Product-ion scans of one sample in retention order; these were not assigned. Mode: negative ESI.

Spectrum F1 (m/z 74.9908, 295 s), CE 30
43.5480: I = 39
57.9935: I = 100

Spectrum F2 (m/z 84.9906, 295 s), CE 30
41.9986: I = 21
55.0189: I = 22
57.0346: I = 46
84.9906: I = 100

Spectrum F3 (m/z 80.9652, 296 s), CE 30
40.0193: I = 7
52.0228: I = 4
80.9652: I = 100

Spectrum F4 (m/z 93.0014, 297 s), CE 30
65.0145: I = 81
66.0096: I = 100
74.9907: I = 82

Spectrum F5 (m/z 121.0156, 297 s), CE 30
41.9986: I = 13
66.9278: I = 6
78.9590: I = 9
78.9669: I = 15
79.9573: I = 10
93.0201: I = 6
94.0304: I = 6
94.9808: I = 9
103.0219: I = 7
121.0140: I = 100

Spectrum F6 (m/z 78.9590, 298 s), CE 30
42.8202: I = 4
43.9796: I = 3
55.9905: I = 4
78.9591: I = 100

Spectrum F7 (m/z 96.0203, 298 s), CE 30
76.9700: I = 100
77.9696: I = 9
78.9668: I = 3

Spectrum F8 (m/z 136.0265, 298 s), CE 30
66.0097: I = 17
75.0089: I = 5
78.9590: I = 5
93.0207: I = 10
94.9805: I = 11
108.0313: I = 5
109.9421: I = 100
115.0037: I = 4
117.0084: I = 10
136.0265: I = 13

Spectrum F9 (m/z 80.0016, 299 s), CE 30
40.0194: I = 22
80.0016: I = 100

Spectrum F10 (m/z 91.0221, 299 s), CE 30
48.0723: I = 4
50.0036: I = 21
74.9907: I = 100
91.0222: I = 81

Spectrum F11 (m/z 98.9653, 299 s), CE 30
41.9986: I = 4
55.0189: I = 3
71.0137: I = 2
72.9931: I = 2
78.9591: I = 65
98.9653: I = 100

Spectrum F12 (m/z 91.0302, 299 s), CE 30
50.0037: I = 27
59.0143: I = 5
65.0144: I = 5
70.9956: I = 5
74.9908: I = 90
91.0303: I = 100

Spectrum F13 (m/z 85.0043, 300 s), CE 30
41.9985: I = 16
85.0045: I = 100

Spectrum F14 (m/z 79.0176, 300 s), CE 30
40.0192: I = 22
53.3145: I = 18
61.8225: I = 16
79.0175: I = 100

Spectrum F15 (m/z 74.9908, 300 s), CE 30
46.2156: I = 30
57.9934: I = 77
58.0067: I = 31
67.0565: I = 35
72.9932: I = 33
74.9945: I = 100

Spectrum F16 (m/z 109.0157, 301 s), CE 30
66.0100: I = 29
66.0350: I = 28
67.0305: I = 9
82.0302: I = 12
96.8822: I = 8
109.0156: I = 100

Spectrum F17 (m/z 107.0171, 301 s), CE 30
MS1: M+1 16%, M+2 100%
66.0100: I = 24
89.0063: I = 46
100.1025: I = 7
107.0173: I = 100

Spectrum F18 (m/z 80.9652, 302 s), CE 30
40.0194: I = 7
80.9652: I = 100

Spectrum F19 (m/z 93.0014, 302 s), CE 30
65.0145: I = 84
66.0097: I = 100
74.9907: I = 83
75.9904: I = 18

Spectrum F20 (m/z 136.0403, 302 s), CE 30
41.9984: I = 3
66.0097: I = 17
75.0088: I = 4
76.9699: I = 4
78.9589: I = 3
93.0208: I = 10
94.9804: I = 14
108.0314: I = 4
109.9420: I = 100
117.0080: I = 5

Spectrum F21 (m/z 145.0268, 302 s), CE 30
102.0561: I = 100
128.0354: I = 58

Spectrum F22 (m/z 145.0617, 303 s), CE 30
102.0560: I = 100
128.0353: I = 60

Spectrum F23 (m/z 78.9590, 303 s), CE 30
77.9696: I = 7
78.9188: I = 1
78.9590: I = 100
79.0176: I = 3
79.0234: I = 1
79.0302: I = 3

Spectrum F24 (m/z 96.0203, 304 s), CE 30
76.9701: I = 100
77.9697: I = 10
78.9668: I = 4
96.0204: I = 3

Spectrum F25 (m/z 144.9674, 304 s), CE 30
102.0558: I = 100
128.0351: I = 59

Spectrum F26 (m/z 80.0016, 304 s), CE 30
40.0194: I = 7
80.0016: I = 100

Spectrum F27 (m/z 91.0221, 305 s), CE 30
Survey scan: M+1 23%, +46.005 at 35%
50.0036: I = 23
59.0138: I = 8
65.0145: I = 2
74.9907: I = 55
91.0222: I = 100

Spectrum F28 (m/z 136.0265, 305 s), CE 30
66.0098: I = 16
78.9591: I = 5
93.0207: I = 13
94.9806: I = 9
108.0317: I = 6
109.0156: I = 3
109.9421: I = 100
117.0080: I = 5
136.0269: I = 15

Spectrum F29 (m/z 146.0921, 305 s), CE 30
102.0560: I = 100
128.0353: I = 59

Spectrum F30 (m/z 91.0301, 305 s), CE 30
50.0037: I = 21
59.0139: I = 8
65.0145: I = 7
74.9908: I = 100
91.0303: I = 97

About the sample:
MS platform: Thermo Orbitrap Exploris 120
Preparation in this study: Cells scraped in cold 80% methanol, sonicated, dried under nitrogen, reconstituted; HILIC (BEH Amide) negative-mode Orbitrap Exploris 120, m/z 70-1050, MS2 HCD; pooled QC injected every 10 runs.
Study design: Untargeted metabolomics of wild-type and CRISPR TIGAR-knockout HT-29 Cl.16E goblet-like colon cells grown in bicarbonate-free DMEM with dialyzed serum. The design compares knockout with wild type, three biological replicates each, to see effects on the pentose phosphate pathway.
Sample: run type: pooled QC; material: Tumor cells; chromatography: HILIC; ACQUITY UPLC BEH Amide (150 x 2.1 mm, 1.7 μm)
Title: Comparative Untargeted Metabolomics of TIGAR-Knockout and Control HT29 CL.16E Cells
